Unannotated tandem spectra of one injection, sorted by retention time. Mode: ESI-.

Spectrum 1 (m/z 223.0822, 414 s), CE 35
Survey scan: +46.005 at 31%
'163.0089','100'
'178.9052','4'

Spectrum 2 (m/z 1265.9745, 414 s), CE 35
'1005.8296','9'
'1105.7360','100'
'1107.1669','9'
'1225.2766','10'
'1245.7914','10'

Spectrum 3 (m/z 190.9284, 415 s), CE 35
'85.0562','7'
'92.9482','5'
'126.9989','8'
'146.8785','100'
'171.0075','5'
'173.2040','9'

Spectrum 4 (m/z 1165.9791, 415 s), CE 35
'906.0729','25'
'1005.9446','100'

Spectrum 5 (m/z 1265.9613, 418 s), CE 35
'1006.0757','13'
'1105.7434','100'

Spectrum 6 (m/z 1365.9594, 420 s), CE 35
'1105.4135','100'
'1106.0436','22'
'1205.7847','100'

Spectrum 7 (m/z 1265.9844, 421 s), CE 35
'906.1553','8'
'1006.2297','9'
'1106.0037','100'

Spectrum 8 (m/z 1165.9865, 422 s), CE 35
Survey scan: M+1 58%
'906.0200','7'
'1006.0415','100'

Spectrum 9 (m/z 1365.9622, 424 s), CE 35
'1105.7947','59'
'1205.2793','16'
'1206.1248','100'

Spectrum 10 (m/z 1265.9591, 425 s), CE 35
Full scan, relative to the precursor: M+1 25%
'1005.7780','37'
'1055.9639','8'
'1105.9124','100'
'1178.4994','32'

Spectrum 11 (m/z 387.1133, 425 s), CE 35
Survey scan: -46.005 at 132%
'242.0724','5'
'327.0044','4'
'341.0341','100'
'342.9686','17'
'345.3281','9'

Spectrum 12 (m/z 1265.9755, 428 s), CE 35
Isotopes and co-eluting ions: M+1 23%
'604.1617','10'
'1005.9004','29'
'1106.0243','100'

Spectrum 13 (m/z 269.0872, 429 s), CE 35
'149.0458','30'
'151.0186','19'
'159.1783','6'
'181.1676','14'
'183.1718','12'
'197.2073','4'
'200.9688','18'
'223.0003','70'
'225.1303','100'
'226.0363','9'
'227.1118','10'
'241.1238','7'
'250.9598','22'
'254.0349','4'

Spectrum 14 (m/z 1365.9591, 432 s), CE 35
'1005.8177','17'
'1023.8220','10'
'1105.7428','24'
'1206.0137','100'

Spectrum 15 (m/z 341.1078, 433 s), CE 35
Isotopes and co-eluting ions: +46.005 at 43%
'112.9508','7'
'160.9247','15'
'164.1142','8'
'179.0525','61'
'227.0002','4'
'250.9832','17'
'281.0701','6'
'283.3463','7'
'294.9516','69'
'296.8492','100'
'323.1414','37'
'326.0059','24'
'327.8807','5'

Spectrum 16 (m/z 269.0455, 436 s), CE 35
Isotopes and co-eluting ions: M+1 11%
'148.9584','21'
'151.0065','7'
'181.0274','8'
'183.0066','9'
'201.1427','18'
'208.9327','4'
'222.9852','67'
'225.1178','100'
'226.8320','26'
'251.0513','9'
'269.0417','58'

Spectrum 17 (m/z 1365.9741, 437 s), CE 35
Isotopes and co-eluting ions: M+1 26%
'1006.2705','17'
'1105.8181','30'
'1205.9707','100'

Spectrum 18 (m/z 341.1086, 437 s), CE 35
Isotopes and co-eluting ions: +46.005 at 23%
'143.1323','15'
'149.0278','8'
'161.1694','6'
'179.0154','100'
'295.1394','95'
'296.8164','67'
'298.1111','9'
'312.9577','8'
'322.9984','43'
'324.9202','8'
'335.2811','5'

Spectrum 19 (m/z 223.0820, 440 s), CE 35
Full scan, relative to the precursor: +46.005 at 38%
'163.0918','100'

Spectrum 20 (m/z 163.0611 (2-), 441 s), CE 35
'59.0509','13'
'84.9906','35'
'88.9313','29'
'91.0629','16'
'100.9808','72'
'112.9900','18'
'119.0043','27'
'130.9646','100'
'145.0806','9'

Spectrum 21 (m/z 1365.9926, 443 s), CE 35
'994.0066','7'
'1006.1444','12'
'1105.8861','59'
'1205.8777','100'
'1321.2037','9'
'1345.8981','39'

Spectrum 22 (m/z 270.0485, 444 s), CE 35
'149.0712','12'
'150.0841','21'
'179.1426','11'
'183.1623','12'
'183.8488','14'
'194.0863','14'
'197.9974','21'
'209.1340','44'
'224.0934','38'
'225.0880','59'
'226.0016','100'
'226.8885','22'
'241.1085','11'
'251.2348','29'

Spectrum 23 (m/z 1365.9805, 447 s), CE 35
'1105.6614','12'
'1205.0070','28'
'1205.8962','100'

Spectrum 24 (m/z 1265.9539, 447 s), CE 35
'1006.0413','13'
'1105.9421','100'
'1221.3889','6'
'1245.8345','13'

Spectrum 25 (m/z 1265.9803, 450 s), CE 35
'1105.3840','19'
'1106.0142','100'
'1250.4884','35'

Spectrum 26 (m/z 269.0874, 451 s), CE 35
'149.1030','22'
'151.1032','8'
'169.0352','7'
'183.0990','17'
'196.9690','5'
'201.1163','19'
'223.0266','84'
'225.1183','100'
'226.1003','16'
'227.0812','11'
'241.1880','4'
'250.9917','29'

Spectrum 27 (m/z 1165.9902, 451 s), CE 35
'905.9596','53'
'986.0763','4'
'1005.9891','100'

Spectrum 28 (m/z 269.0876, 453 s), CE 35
'116.9549','7'
'148.9355','18'
'151.0592','14'
'181.1095','7'
'181.9928','4'
'196.9888','4'
'200.9676','26'
'210.0997','6'
'223.0753','95'
'225.0479','100'
'226.0954','11'
'226.9981','15'
'250.9447','25'

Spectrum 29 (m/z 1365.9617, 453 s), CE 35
'1005.6102','24'
'1106.1708','24'
'1205.9264','100'

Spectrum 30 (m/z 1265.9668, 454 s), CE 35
'905.6010','7'
'1105.9810','100'
'1174.2119','9'
'1189.1976','5'

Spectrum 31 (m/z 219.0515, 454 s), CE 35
'119.0969','15'
'159.0061','16'
'172.9836','100'
'174.9024','56'
'191.0665','45'
'201.1065','55'
'205.0048','43'

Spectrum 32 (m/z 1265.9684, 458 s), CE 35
'1005.9905','50'
'1105.4807','100'
'1106.2534','43'
'1182.2576','31'

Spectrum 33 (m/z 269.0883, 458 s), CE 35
'149.0838','37'
'150.9020','20'
'162.8990','11'
'168.9769','6'
'181.0293','5'
'183.1613','35'
'201.1280','42'
'205.9000','6'
'223.0943','87'
'224.0742','6'
'225.0536','100'
'226.0992','20'
'227.0098','18'
'251.0743','32'

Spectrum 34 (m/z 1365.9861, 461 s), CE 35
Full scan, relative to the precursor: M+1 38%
'1105.8743','78'
'1205.9155','100'

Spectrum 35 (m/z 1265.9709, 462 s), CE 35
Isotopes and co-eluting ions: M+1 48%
'1006.0005','6'
'1105.9050','100'

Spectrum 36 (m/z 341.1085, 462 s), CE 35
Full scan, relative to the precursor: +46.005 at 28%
'113.0658','11'
'119.1213','8'
'131.0510','11'
'143.1171','21'
'160.9161','16'
'164.0211','5'
'179.1024','100'
'273.2750','10'
'294.9534','95'
'296.9208','83'
'297.9532','19'
'305.7413','8'
'322.9541','54'

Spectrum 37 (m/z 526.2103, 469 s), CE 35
'285.7051','11'
'479.8162','100'
'507.9295','29'
'510.6744','23'

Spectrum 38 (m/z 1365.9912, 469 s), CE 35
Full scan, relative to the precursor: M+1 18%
'469.8604','44'
'1106.0637','100'
'1345.8754','28'

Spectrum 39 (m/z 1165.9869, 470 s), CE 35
'906.0092','18'
'1005.8875','100'
'1143.2926','13'

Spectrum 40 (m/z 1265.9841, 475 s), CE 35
'1005.9170','22'
'1106.0457','100'
'1230.0316','6'
'1243.0408','12'

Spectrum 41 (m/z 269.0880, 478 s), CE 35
'116.8970','7'
'149.0079','26'
'150.9570','8'
'158.9685','6'
'181.0213','14'
'182.9672','11'
'197.1603','5'
'201.0535','22'
'223.1537','100'
'225.0986','86'
'226.0899','18'
'241.1391','24'
'251.0217','15'
'269.0860','59'

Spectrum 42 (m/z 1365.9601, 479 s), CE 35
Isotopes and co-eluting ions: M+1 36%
'1106.1001','8'
'1205.8042','100'

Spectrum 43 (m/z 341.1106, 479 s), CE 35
'112.9240','13'
'119.0283','6'
'160.8860','11'
'179.0642','65'
'183.1319','12'
'213.2683','7'
'294.0453','21'
'295.0847','51'
'296.9301','100'
'297.9442','7'
'299.1817','9'
'323.0344','48'
'323.6875','9'
'325.9956','9'

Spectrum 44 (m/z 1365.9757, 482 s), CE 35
'1105.8623','7'
'1205.9248','100'

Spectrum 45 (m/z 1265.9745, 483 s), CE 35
'1005.9143','13'
'1105.9768','100'

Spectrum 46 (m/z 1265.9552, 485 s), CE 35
'1105.8623','100'

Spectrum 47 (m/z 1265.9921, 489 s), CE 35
'905.8381','9'
'1006.2412','6'
'1105.7727','100'

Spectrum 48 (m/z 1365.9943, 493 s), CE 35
'1105.9966','15'
'1205.9886','100'
'1333.2859','7'

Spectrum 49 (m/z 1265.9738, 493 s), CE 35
'1006.1547','5'
'1105.8700','100'
'1187.1599','27'

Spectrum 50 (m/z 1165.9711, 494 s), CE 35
'985.9662','6'
'1003.2250','14'
'1005.9397','100'
'1145.6321','9'

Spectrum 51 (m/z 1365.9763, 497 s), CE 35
'1005.8922','16'
'1106.0886','7'
'1205.9338','100'
'1345.5471','5'

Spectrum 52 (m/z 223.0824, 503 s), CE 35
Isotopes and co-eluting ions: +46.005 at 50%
'163.0287','100'

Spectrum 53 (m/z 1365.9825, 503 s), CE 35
'1018.2109','7'
'1105.9495','25'
'1205.9023','100'

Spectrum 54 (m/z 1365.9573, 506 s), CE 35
'743.9221','14'
'1206.0035','100'
'1329.3108','11'

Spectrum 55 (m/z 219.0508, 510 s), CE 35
'99.0757','5'
'147.1108','5'
'172.9952','100'
'174.9166','87'
'177.1437','9'
'190.1543','12'
'191.0576','8'
'201.8233','5'

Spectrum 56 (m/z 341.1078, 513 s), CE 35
'113.0735','24'
'179.0005','61'
'182.8855','7'
'185.1510','6'
'251.0068','5'
'256.0667','6'
'281.0316','18'
'294.9038','100'
'296.8999','63'
'298.0889','7'
'300.0555','8'
'303.9881','24'
'305.1237','17'
'323.0461','32'

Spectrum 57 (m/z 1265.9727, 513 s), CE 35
'823.8219','11'
'893.7695','14'
'1005.7494','19'
'1105.8868','100'

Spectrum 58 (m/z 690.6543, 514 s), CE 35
'523.6050','39'
'600.5435','29'
'615.1144','26'
'647.7550','28'
'672.5444','24'
'681.0875','100'

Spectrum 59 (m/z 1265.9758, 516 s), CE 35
'1006.0681','31'
'1105.8082','100'

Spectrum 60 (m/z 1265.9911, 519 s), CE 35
'1085.6621','7'
'1091.3024','9'
'1105.8469','100'

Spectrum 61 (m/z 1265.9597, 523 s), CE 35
'1105.9825','100'

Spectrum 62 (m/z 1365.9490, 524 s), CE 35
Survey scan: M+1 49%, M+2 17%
'1106.1218','58'
'1205.9246','100'
'1249.1276','37'

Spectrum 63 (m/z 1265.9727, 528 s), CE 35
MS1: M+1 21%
'905.8647','7'
'1105.9594','100'
'1192.3521','14'
'1219.2820','5'
'1242.7305','5'

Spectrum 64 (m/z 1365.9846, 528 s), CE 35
'1205.7858','100'
'1295.9772','17'

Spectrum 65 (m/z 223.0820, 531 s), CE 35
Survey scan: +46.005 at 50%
'163.0986','100'

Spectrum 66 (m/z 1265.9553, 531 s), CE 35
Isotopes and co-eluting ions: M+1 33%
'905.8229','11'
'1005.9496','16'
'1105.8052','100'
'1106.4961','11'

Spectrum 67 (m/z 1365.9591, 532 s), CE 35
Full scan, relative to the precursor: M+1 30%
'1105.8021','22'
'1206.0808','100'
'1333.2070','9'

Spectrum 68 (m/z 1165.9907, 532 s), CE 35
'499.2049','6'
'906.0801','9'
'1006.0889','100'
'1119.5793','8'

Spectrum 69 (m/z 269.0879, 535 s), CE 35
'149.0815','41'
'151.1177','13'
'159.0383','5'
'181.0905','4'
'183.2076','6'
'197.2226','5'
'200.9865','24'
'209.1312','5'
'223.0120','92'
'225.0100','100'
'225.9069','4'
'227.2384','25'
'241.0226','4'
'251.0749','29'

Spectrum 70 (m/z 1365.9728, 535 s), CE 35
'1205.9585','100'

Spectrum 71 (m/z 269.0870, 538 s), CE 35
'148.9715','28'
'151.0243','14'
'181.1554','11'
'183.0958','5'
'197.1383','9'
'201.1117','32'
'223.0890','98'
'225.1187','100'
'226.0912','10'
'227.1328','7'
'251.1015','12'

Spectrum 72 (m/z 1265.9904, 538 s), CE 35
'1006.2944','9'
'1105.9210','100'
'1245.8801','7'

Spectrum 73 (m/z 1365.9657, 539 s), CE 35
'1105.8359','42'
'1205.8306','100'

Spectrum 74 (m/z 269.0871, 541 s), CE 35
'149.0691','43'
'150.9720','21'
'181.0272','10'
'182.9928','12'
'197.0974','9'
'201.0576','17'
'222.9756','95'
'225.1752','100'
'226.0861','13'
'227.0413','9'
'240.1426','11'
'240.9261','10'
'251.0191','22'

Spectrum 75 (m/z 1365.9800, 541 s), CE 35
'1005.9843','7'
'1186.2131','14'
'1205.9082','100'
'1346.2717','23'

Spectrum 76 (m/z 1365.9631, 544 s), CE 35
'1005.9253','7'
'1105.8129','5'
'1205.8662','100'

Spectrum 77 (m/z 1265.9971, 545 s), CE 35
'1005.9310','57'
'1105.9895','100'
'1175.5413','9'
'1252.1982','7'

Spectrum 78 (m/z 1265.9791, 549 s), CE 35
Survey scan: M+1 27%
'1005.5839','11'
'1105.9025','100'

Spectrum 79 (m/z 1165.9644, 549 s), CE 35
'906.0503','15'
'1005.7791','100'
'1006.4377','6'
'1077.0256','11'

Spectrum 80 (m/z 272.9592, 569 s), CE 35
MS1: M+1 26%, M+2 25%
'114.9897','4'
'158.9060','100'
'228.8998','27'

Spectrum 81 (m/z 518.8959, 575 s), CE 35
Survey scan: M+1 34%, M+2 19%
'273.0186','4'
'275.0317','6'
'288.9438','13'
'291.0792','5'
'402.9585','70'
'404.0624','62'
'404.9407','100'

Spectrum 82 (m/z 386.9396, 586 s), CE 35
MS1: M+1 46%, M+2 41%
'273.0622','100'

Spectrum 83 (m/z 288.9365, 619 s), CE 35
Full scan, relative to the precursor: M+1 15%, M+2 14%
'158.9582','9'
'175.0031','100'
'244.8965','27'

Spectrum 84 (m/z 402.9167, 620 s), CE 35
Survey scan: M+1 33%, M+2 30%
'273.9612','7'
'288.9702','100'
'290.0354','92'
'385.9020','7'

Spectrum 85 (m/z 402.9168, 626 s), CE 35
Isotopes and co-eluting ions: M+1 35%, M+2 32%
'273.0424','7'
'288.9114','100'

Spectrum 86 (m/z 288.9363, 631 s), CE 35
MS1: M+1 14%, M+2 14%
'158.9602','10'
'174.9265','100'
'245.0089','32'

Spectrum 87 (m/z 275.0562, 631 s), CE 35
'145.0269','14'
'155.9495','24'
'158.9423','24'
'160.8292','30'
'211.9217','5'
'225.1391','10'
'226.9698','17'
'229.0958','100'
'231.0503','35'
'247.1272','24'

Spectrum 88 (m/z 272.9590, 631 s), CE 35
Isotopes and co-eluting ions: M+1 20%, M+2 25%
'158.9765','100'
'228.8720','43'
'245.0587','6'

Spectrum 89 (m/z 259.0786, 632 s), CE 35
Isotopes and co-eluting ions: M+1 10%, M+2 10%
'175.0009','37'
'196.0801','7'
'213.1052','100'
'231.0809','26'

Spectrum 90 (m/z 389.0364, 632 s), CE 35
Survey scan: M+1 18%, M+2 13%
'130.9669','11'
'159.0488','7'
'174.9908','100'
'258.9243','7'
'273.1061','15'
'275.0491','45'
'304.9398','88'
'343.1560','26'
'360.9816','5'
'370.2505','5'

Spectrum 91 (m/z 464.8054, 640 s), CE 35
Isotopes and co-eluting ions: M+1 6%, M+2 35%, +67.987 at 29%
'380.0226','31'
'380.7225','100'

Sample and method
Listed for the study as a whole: Petroselinum crispum, blank sample
Mass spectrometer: LTQ-FT (Thermo Fisher Scientific)
Sample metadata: treatment: greenhouse grown, 34S labeled; cultivar: Paramount; tissue: shoot; organism: Petroselinum crispum
Data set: LC-MS analysis of parsley
